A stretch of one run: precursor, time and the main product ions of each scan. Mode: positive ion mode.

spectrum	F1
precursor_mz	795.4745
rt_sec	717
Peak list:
115.968[14%],
123.095[22%],
197.113[14%],
198.981[10%],
201.040[18%],
230.981[14%],
392.331[13%],
447.309[11%],
594.432[13%],
610.975[15%],
705.398[13%],
727.468[100%],
727.601[12%],
728.478[38%],
728.552[13%],
791.583[12%],
793.493[16%],
793.860[11%]
//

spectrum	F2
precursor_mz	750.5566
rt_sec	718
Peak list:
202.041[5%],
327.074[26%],
328.075[7%],
453.212[38%],
453.357[5%],
454.217[18%],
579.358[66%],
580.305[6%],
580.354[35%],
580.470[5%],
581.381[7%],
617.508[14%],
618.480[6%],
705.491[100%],
706.501[57%],
707.494[16%],
710.350[5%],
746.589[5%]
//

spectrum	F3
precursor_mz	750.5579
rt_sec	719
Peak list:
156.992[4%],
327.057[5%],
453.201[32%],
579.363[38%],
580.361[17%],
580.534[5%],
617.506[16%],
617.572[4%],
705.506[100%],
705.621[5%],
706.479[46%],
707.497[11%],
708.537[4%],
709.314[4%],
724.816[5%]
//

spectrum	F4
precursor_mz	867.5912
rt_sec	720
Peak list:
115.964[9%],
149.081[6%],
161.106[9%],
164.116[7%],
276.117[7%],
290.083[7%],
457.147[7%],
603.431[7%],
711.462[7%],
727.441[10%],
727.482[38%],
728.495[32%],
729.480[6%],
729.533[9%],
764.938[12%],
848.962[6%],
866.072[7%],
867.587[100%]
//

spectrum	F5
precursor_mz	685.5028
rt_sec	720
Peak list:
163.031[6%],
164.152[8%],
259.083[5%],
545.386[5%],
549.113[5%],
615.496[7%],
616.492[10%],
617.509[100%],
618.513[39%],
618.651[4%],
618.718[4%],
619.531[25%],
620.525[12%],
637.471[5%],
641.498[7%],
671.441[8%],
682.272[6%]
//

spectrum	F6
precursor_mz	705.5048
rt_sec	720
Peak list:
115.966[10%],
251.060[13%],
286.974[10%],
327.075[64%],
328.078[15%],
448.227[10%],
449.712[10%],
453.156[16%],
453.212[93%],
454.227[38%],
468.224[14%],
509.752[9%],
579.364[100%],
580.354[26%],
581.362[22%],
593.369[14%],
702.566[10%],
703.752[11%]
//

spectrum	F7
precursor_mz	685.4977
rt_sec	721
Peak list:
184.076[12%],
248.172[13%],
299.254[14%],
315.240[15%],
349.278[11%],
384.332[13%],
412.976[13%],
437.203[11%],
455.003[12%],
545.358[13%],
574.397[10%],
615.493[15%],
617.508[100%],
618.520[43%],
619.527[93%],
620.536[31%],
621.538[10%],
683.960[12%]
//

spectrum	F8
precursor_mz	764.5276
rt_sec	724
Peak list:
115.962[5%],
313.189[4%],
327.081[9%],
453.218[8%],
454.221[9%],
455.243[4%],
579.356[32%],
580.363[19%],
594.412[4%],
705.498[53%],
706.509[24%],
707.501[5%],
727.481[100%],
728.488[5%],
764.536[16%]
//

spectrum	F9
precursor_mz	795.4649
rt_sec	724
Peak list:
163.035[11%],
175.128[8%],
189.157[9%],
201.057[10%],
204.981[8%],
217.101[9%],
243.207[8%],
280.089[8%],
383.140[8%],
619.387[8%],
726.471[8%],
727.376[14%],
727.476[100%],
728.477[63%],
729.442[8%],
729.508[9%],
762.420[8%],
793.469[9%]
//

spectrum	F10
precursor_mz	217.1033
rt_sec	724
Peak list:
133.079[12%],
135.924[12%],
136.097[10%],
177.109[10%],
217.102[100%]
//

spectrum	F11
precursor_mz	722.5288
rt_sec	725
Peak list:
101.080[15%],
327.092[10%],
453.193[49%],
453.230[26%],
454.219[11%],
454.249[9%],
579.336[58%],
579.423[14%],
580.357[21%],
685.512[12%],
693.439[9%],
700.811[8%],
705.501[100%],
706.460[63%],
706.518[35%],
707.461[13%],
707.497[18%],
708.503[9%]
//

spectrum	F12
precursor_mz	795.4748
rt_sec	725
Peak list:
126.066[6%],
161.142[5%],
165.044[5%],
214.152[7%],
564.099[6%],
591.391[5%],
619.404[7%],
633.411[7%],
727.360[5%],
727.410[7%],
727.485[100%],
728.499[43%],
729.494[14%],
729.522[16%],
731.976[5%],
734.971[5%],
763.426[9%],
793.536[6%]
//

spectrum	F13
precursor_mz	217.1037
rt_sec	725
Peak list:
105.066[12%],
133.930[8%],
134.079[5%],
135.070[12%],
147.032[11%],
162.129[16%],
199.079[10%],
202.143[12%],
217.107[100%]
//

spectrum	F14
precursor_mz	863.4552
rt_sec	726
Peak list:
159.096[7%],
555.395[4%],
631.646[5%],
699.502[5%],
727.483[100%],
728.495[31%],
729.491[15%],
841.661[5%],
861.624[4%]
//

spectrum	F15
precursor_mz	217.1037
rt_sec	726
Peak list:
135.085[10%],
162.073[9%],
163.146[12%],
172.093[10%],
174.113[14%],
175.101[9%],
176.113[9%],
217.103[100%]
//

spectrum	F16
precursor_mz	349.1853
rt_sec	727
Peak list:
150.090[10%],
178.985[11%],
244.974[8%],
246.220[8%],
285.120[6%],
308.959[5%],
347.131[8%],
347.173[12%],
347.228[6%],
349.188[100%]
//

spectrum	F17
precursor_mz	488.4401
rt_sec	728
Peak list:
130.156[21%],
151.072[100%],
152.080[22%],
167.986[11%],
389.349[8%]
//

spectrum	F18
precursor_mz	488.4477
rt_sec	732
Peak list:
130.158[11%],
139.084[9%],
151.074[100%],
152.071[16%],
216.915[7%],
223.016[6%],
226.959[6%],
235.902[6%],
254.744[5%],
307.867[8%],
361.257[5%],
361.286[5%],
362.312[6%],
365.016[6%],
389.330[10%],
402.795[7%],
408.337[9%],
485.466[6%]
//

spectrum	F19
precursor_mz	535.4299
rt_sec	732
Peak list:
128.067[6%],
170.964[6%],
198.028[10%],
206.891[6%],
217.101[6%],
223.077[5%],
271.871[8%],
287.800[6%],
289.798[6%],
304.121[7%],
318.794[8%],
319.799[5%],
336.749[7%],
336.829[7%],
363.777[11%],
465.323[7%],
494.392[6%],
535.424[100%]
//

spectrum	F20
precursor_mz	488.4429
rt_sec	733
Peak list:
97.090[9%],
130.161[15%],
131.154[8%],
151.072[100%],
151.114[11%],
152.063[8%],
152.097[10%],
165.094[11%],
184.888[8%],
216.878[7%],
216.915[7%],
286.335[6%],
347.292[7%],
361.296[14%],
389.345[33%],
389.385[15%],
390.329[6%],
390.358[7%]
//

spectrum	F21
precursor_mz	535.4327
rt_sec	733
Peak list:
137.091[9%],
151.083[9%],
184.882[9%],
189.117[7%],
202.997[8%],
204.108[9%],
220.924[9%],
269.842[10%],
270.337[10%],
281.305[8%],
284.792[12%],
308.842[7%],
312.306[11%],
331.859[10%],
390.809[8%],
400.306[10%],
513.293[12%],
535.438[100%]
//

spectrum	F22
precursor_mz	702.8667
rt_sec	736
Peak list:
158.971[16%],
177.115[14%],
182.960[17%],
226.955[100%],
295.898[13%],
327.064[14%],
362.929[13%],
362.959[12%],
430.879[11%],
453.222[30%],
497.746[11%],
563.501[12%],
564.876[16%],
579.353[74%],
580.368[28%],
602.403[13%],
666.403[12%],
687.208[21%]
//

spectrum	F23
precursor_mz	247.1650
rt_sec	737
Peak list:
123.089[5%],
124.088[100%],
125.091[21%],
136.088[5%],
138.121[5%],
146.070[6%],
146.095[5%],
148.086[30%],
149.085[7%],
150.093[5%],
163.094[7%],
165.111[7%],
166.123[6%],
173.081[6%],
177.140[6%],
188.117[5%],
189.113[6%],
219.126[5%]
//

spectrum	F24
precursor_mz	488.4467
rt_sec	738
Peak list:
139.077[8%],
151.043[5%],
151.073[100%],
151.113[6%],
152.084[10%],
153.079[4%],
184.889[7%],
277.205[4%],
280.085[7%],
389.347[18%],
486.482[4%]
//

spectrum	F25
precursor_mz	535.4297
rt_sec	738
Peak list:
163.033[11%],
171.123[6%],
185.894[10%],
188.950[5%],
194.105[7%],
244.833[7%],
284.743[9%],
300.797[7%],
301.915[6%],
324.187[7%],
328.842[12%],
344.798[7%],
385.824[10%],
388.934[6%],
406.190[7%],
430.008[6%],
532.465[5%],
535.426[100%]
//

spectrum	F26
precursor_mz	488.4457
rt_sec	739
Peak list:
130.150[10%],
138.889[8%],
151.072[100%],
158.977[5%],
161.099[6%],
184.877[7%],
203.018[5%],
233.090[7%],
242.837[5%],
258.803[9%],
389.292[14%],
389.338[16%],
389.366[23%],
390.343[9%],
432.652[5%],
486.517[5%],
486.901[6%],
488.443[6%]
//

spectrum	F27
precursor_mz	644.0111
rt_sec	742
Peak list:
186.090[17%],
209.968[11%],
221.139[11%],
240.842[14%],
243.127[13%],
246.844[14%],
270.874[16%],
277.849[11%],
279.154[15%],
345.163[12%],
359.014[16%],
377.944[15%],
384.326[12%],
409.118[12%],
409.860[14%],
444.762[11%],
521.603[14%],
644.014[100%]
//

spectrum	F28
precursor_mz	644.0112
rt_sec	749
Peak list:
174.901[59%],
180.998[48%],
193.911[53%],
214.925[100%],
215.921[58%],
226.885[54%],
230.874[78%],
238.909[53%],
248.945[44%],
266.922[59%],
291.987[51%],
318.774[45%],
381.093[47%],
440.015[49%],
490.711[56%],
601.912[54%],
603.295[58%],
621.982[56%]
//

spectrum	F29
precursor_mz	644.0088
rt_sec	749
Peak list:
140.925[7%],
190.870[7%],
202.103[5%],
214.912[13%],
226.889[5%],
246.862[7%],
268.916[7%],
321.909[6%],
328.890[6%],
334.844[9%],
408.688[6%],
429.372[6%],
433.791[6%],
464.779[5%],
540.004[9%],
603.014[6%],
627.971[5%],
644.012[100%]
//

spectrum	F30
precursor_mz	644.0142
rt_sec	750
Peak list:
177.029[8%],
186.900[7%],
223.916[7%],
230.903[10%],
232.880[7%],
336.791[8%],
347.795[8%],
354.745[7%],
360.840[8%],
443.755[7%],
455.764[9%],
467.276[7%],
491.016[7%],
503.194[8%],
553.732[7%],
622.020[10%],
625.716[8%],
644.010[100%]
//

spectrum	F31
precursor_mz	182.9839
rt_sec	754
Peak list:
95.971[6%],
97.968[100%],
98.967[8%],
100.938[10%],
111.964[5%],
113.963[39%],
115.979[7%],
116.971[10%],
118.941[15%],
126.968[21%],
128.943[6%],
131.973[15%],
136.950[19%],
141.954[12%],
159.968[7%]
//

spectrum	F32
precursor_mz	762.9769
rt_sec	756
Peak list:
248.894[14%],
264.880[11%],
266.908[11%],
315.969[15%],
395.972[13%],
504.699[11%],
540.014[30%],
541.002[24%],
570.652[11%],
591.145[13%],
602.032[61%],
677.956[100%],
695.975[56%],
697.007[20%],
705.980[17%],
721.943[43%],
739.904[16%],
739.973[21%]
//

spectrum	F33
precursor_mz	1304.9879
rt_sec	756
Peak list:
262.867[12%],
266.907[16%],
289.937[10%],
622.071[16%],
683.940[24%],
701.875[12%],
701.955[100%],
702.949[19%],
703.957[95%],
704.970[16%],
711.917[20%],
711.970[50%],
712.044[11%],
712.951[14%],
713.910[14%],
713.977[25%],
1088.903[11%],
1305.003[49%]
//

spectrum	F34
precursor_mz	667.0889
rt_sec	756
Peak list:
539.996[11%],
621.885[9%],
622.024[100%],
623.031[17%]
//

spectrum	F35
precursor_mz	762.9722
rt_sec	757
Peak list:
249.886[17%],
502.015[14%],
516.403[15%],
519.989[17%],
602.003[29%],
602.035[38%],
622.013[14%],
675.928[24%],
677.950[61%],
677.986[66%],
694.000[15%],
694.041[17%],
695.997[27%],
696.158[17%],
696.995[17%],
721.958[100%],
722.969[40%],
739.964[31%]
//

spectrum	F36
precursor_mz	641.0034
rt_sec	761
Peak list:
228.908[32%],
248.900[37%],
287.935[29%],
352.853[50%],
376.845[35%],
382.791[30%],
385.877[46%],
421.203[44%],
442.797[43%],
478.731[36%],
503.786[40%],
548.483[40%],
555.643[24%],
574.334[33%],
590.338[28%],
602.014[100%],
622.024[60%],
622.072[30%]
//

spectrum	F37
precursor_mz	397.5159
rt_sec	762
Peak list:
113.957[10%],
114.966[11%],
115.958[100%],
133.969[42%],
186.963[15%],
208.970[12%],
232.919[11%],
274.941[11%],
298.978[16%],
308.853[10%],
309.943[11%],
316.985[13%],
331.958[23%],
353.952[10%],
355.956[10%],
373.969[13%],
374.947[13%],
395.974[12%]
//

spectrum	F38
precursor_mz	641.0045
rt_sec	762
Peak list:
214.924[36%],
303.914[45%],
306.968[38%],
384.268[44%],
386.098[53%],
435.768[38%],
501.933[44%],
505.672[38%],
518.020[41%],
518.667[41%],
519.725[42%],
537.901[35%],
566.711[45%],
575.074[38%],
582.160[35%],
602.036[100%],
603.050[100%],
622.035[55%]
//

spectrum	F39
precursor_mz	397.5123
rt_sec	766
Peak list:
113.963[16%],
115.956[100%],
133.972[52%],
267.899[12%],
271.939[15%],
273.885[12%],
277.972[12%],
286.975[14%],
295.985[20%],
296.968[14%],
298.960[13%],
304.948[13%],
311.944[16%],
314.960[12%],
317.983[17%],
347.973[12%],
348.971[12%],
358.125[14%]
//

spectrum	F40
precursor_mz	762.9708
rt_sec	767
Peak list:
143.028[18%],
456.008[19%],
540.006[19%],
601.987[27%],
602.018[38%],
602.084[19%],
658.016[24%],
676.983[18%],
677.967[94%],
678.026[44%],
678.898[21%],
678.952[41%],
695.954[32%],
696.000[23%],
721.940[100%],
722.951[32%],
739.938[19%],
740.967[21%]
//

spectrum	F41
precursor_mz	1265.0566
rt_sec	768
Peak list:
205.135[19%],
212.920[13%],
237.125[14%],
457.094[14%],
591.765[10%],
615.683[13%],
622.043[12%],
623.028[16%],
636.835[14%],
643.896[19%],
644.005[100%],
645.034[24%],
669.628[12%],
809.990[17%],
856.728[13%],
857.053[14%],
861.697[10%],
920.579[13%]
//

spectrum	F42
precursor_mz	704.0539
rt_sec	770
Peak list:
316.848[12%],
355.984[13%],
443.235[13%],
477.961[8%],
477.992[11%],
479.708[8%],
541.119[12%],
555.831[9%],
571.099[10%],
573.838[10%],
582.978[6%],
584.678[11%],
602.016[9%],
622.013[23%],
644.010[100%],
650.940[8%],
663.320[6%],
696.975[6%]
//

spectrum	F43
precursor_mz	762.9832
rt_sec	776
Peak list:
289.959[16%],
382.859[10%],
536.414[10%],
539.990[12%],
602.020[44%],
622.029[16%],
622.075[10%],
675.962[21%],
677.912[16%],
677.970[72%],
678.977[16%],
695.970[56%],
696.975[10%],
698.027[10%],
721.953[100%],
723.907[9%],
739.977[52%],
740.970[11%]
//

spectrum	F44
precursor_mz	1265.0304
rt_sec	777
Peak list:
304.878[12%],
492.944[10%],
498.756[16%],
548.653[9%],
556.642[9%],
607.434[8%],
619.503[15%],
622.029[40%],
643.655[11%],
644.013[100%],
645.004[34%],
646.024[8%],
714.817[10%],
721.953[9%],
805.560[8%],
856.417[16%],
1052.849[11%],
1067.422[9%]
//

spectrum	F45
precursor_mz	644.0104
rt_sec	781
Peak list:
248.895[6%],
286.839[6%],
316.943[4%],
386.696[5%],
400.342[9%],
424.971[11%],
427.112[6%],
472.829[7%],
542.997[8%],
564.705[8%],
578.667[5%],
582.024[6%],
602.027[41%],
603.039[6%],
622.035[9%],
637.979[9%],
639.988[5%],
644.013[100%]
//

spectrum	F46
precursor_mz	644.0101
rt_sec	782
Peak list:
164.926[7%],
243.951[9%],
368.902[9%],
385.925[7%],
387.742[7%],
400.756[11%],
441.128[7%],
475.985[7%],
512.421[8%],
539.987[8%],
558.003[7%],
562.019[7%],
602.023[38%],
604.024[7%],
619.962[10%],
637.989[7%],
640.459[7%],
644.011[100%]
//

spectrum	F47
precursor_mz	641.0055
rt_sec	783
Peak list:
238.905[12%],
321.012[21%],
516.728[10%],
540.079[8%],
581.997[10%],
582.049[11%],
601.911[8%],
602.019[100%],
606.208[9%],
619.940[7%],
622.040[7%],
641.005[40%]
//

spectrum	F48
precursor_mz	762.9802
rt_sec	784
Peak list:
289.946[11%],
336.859[11%],
457.983[12%],
518.004[14%],
540.010[35%],
602.032[26%],
603.024[18%],
617.909[11%],
677.968[95%],
678.967[13%],
695.983[55%],
696.984[11%],
697.016[11%],
719.971[26%],
721.958[100%],
722.958[18%],
737.976[12%],
739.964[23%]
//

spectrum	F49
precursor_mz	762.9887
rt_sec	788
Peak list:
227.987[15%],
254.933[15%],
373.968[15%],
455.997[16%],
461.907[15%],
539.997[25%],
582.012[21%],
585.080[16%],
602.015[82%],
675.947[34%],
676.954[16%],
677.960[60%],
678.951[17%],
686.046[16%],
695.969[52%],
705.978[24%],
721.948[100%],
739.954[49%]
//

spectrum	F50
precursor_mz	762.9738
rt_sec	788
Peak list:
354.845[8%],
435.976[8%],
540.012[20%],
540.990[10%],
544.022[9%],
591.921[8%],
602.035[23%],
603.036[7%],
675.950[11%],
677.969[100%],
678.064[9%],
678.970[12%],
693.983[9%],
695.989[40%],
721.957[34%],
722.948[9%],
738.806[9%],
739.971[25%]
//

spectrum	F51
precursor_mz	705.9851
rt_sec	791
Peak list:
256.923[13%],
475.939[10%],
510.711[13%],
517.821[11%],
601.998[50%],
622.015[23%],
644.007[100%],
644.066[11%],
644.111[9%],
645.036[19%],
645.143[7%],
646.014[11%],
657.953[10%],
677.978[14%],
685.950[13%],
687.108[10%],
692.968[11%],
703.959[8%]
//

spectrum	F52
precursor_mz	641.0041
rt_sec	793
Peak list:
281.944[24%],
289.999[13%],
373.960[12%],
374.192[20%],
400.793[11%],
433.684[8%],
436.872[18%],
487.843[12%],
493.911[12%],
518.993[10%],
540.013[7%],
548.065[23%],
581.962[12%],
601.920[15%],
602.017[100%],
603.002[25%],
604.007[13%],
622.016[24%]
//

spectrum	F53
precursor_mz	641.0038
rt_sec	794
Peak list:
204.884[17%],
303.705[12%],
311.939[18%],
314.154[11%],
389.837[12%],
441.865[11%],
456.834[21%],
476.729[16%],
477.995[11%],
542.103[11%],
582.018[36%],
601.839[13%],
601.976[27%],
602.027[100%],
603.033[31%],
604.020[11%],
622.035[16%],
637.992[19%]
//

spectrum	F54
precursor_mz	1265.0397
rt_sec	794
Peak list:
494.887[6%],
588.642[8%],
622.026[18%],
644.005[100%],
645.019[10%],
645.997[4%],
731.948[4%],
906.673[4%],
1042.421[6%],
1149.537[5%],
1213.628[4%]
//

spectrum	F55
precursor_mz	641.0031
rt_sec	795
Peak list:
158.958[16%],
435.138[14%],
443.748[20%],
478.778[17%],
478.968[17%],
517.101[15%],
520.956[15%],
540.008[22%],
542.000[23%],
554.696[21%],
561.078[21%],
562.012[18%],
565.670[14%],
582.015[16%],
591.330[13%],
602.019[100%],
603.022[24%],
640.998[32%]
//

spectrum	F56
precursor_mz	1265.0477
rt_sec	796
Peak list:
190.961[12%],
215.923[9%],
261.108[12%],
520.137[7%],
600.361[8%],
600.606[10%],
622.017[16%],
622.067[10%],
623.013[8%],
644.010[100%],
644.071[12%],
644.976[11%],
645.013[22%],
646.028[7%],
852.132[7%],
854.005[8%],
1102.675[10%],
1158.669[9%]
//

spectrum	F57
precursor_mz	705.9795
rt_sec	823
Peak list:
145.983[16%],
170.988[13%],
259.043[15%],
330.015[17%],
333.957[18%],
431.944[13%],
488.923[18%],
517.957[19%],
542.037[14%],
601.974[16%],
602.026[56%],
605.016[15%],
605.919[14%],
622.001[12%],
623.051[13%],
644.013[100%],
645.005[16%],
705.980[63%]
//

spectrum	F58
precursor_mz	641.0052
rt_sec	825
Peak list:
288.982[15%],
301.211[24%],
378.467[12%],
421.734[25%],
456.983[17%],
480.003[19%],
540.000[18%],
552.137[15%],
570.719[14%],
582.037[18%],
593.876[11%],
602.026[100%],
602.074[21%],
602.998[12%],
603.046[13%],
604.036[12%],
637.961[14%],
638.039[19%]
//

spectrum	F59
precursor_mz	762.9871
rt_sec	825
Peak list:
140.067[36%],
333.000[16%],
359.017[13%],
465.957[14%],
487.151[14%],
532.011[16%],
539.996[24%],
541.042[18%],
602.036[45%],
622.011[52%],
653.384[14%],
677.955[64%],
681.953[16%],
695.997[28%],
702.958[18%],
705.984[24%],
721.946[100%],
739.954[13%]
//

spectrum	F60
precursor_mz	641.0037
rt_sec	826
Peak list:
300.977[24%],
309.953[15%],
314.767[17%],
339.966[18%],
355.218[17%],
455.985[15%],
460.883[16%],
477.973[16%],
540.081[14%],
540.144[20%],
550.079[15%],
569.296[16%],
592.016[18%],
601.967[32%],
602.037[100%],
603.028[34%],
613.276[14%],
637.999[14%]
//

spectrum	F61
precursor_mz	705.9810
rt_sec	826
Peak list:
330.951[9%],
343.210[9%],
370.005[9%],
426.843[11%],
430.926[9%],
528.762[8%],
548.969[9%],
582.023[13%],
602.037[19%],
603.074[9%],
619.958[7%],
643.966[7%],
644.029[100%],
645.021[7%],
646.642[7%],
685.988[13%],
690.005[7%],
705.984[54%]
//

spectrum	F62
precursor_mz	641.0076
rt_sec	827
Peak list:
125.988[12%],
162.890[8%],
396.948[9%],
410.828[14%],
435.979[13%],
442.314[13%],
451.810[10%],
517.993[11%],
522.009[9%],
522.894[8%],
539.852[10%],
539.979[12%],
582.056[10%],
602.021[100%],
603.032[25%],
604.064[12%],
617.967[9%],
640.999[37%]
//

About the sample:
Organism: Trachymyrmex septentrionalis fungus garden (with Leucoagaricus fungus)
Mass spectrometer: maXis
Setting: North Carolina (colony collection site)
Extract: dichloromethane-methanol 2:1
Health: healthy
Method: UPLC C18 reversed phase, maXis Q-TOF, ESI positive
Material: fungus garden
Latitude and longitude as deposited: 34.39 N, 79.00 W
Dataset: Fungus-growing T. septentrionalis Gardens Extracts LC-MS/MS
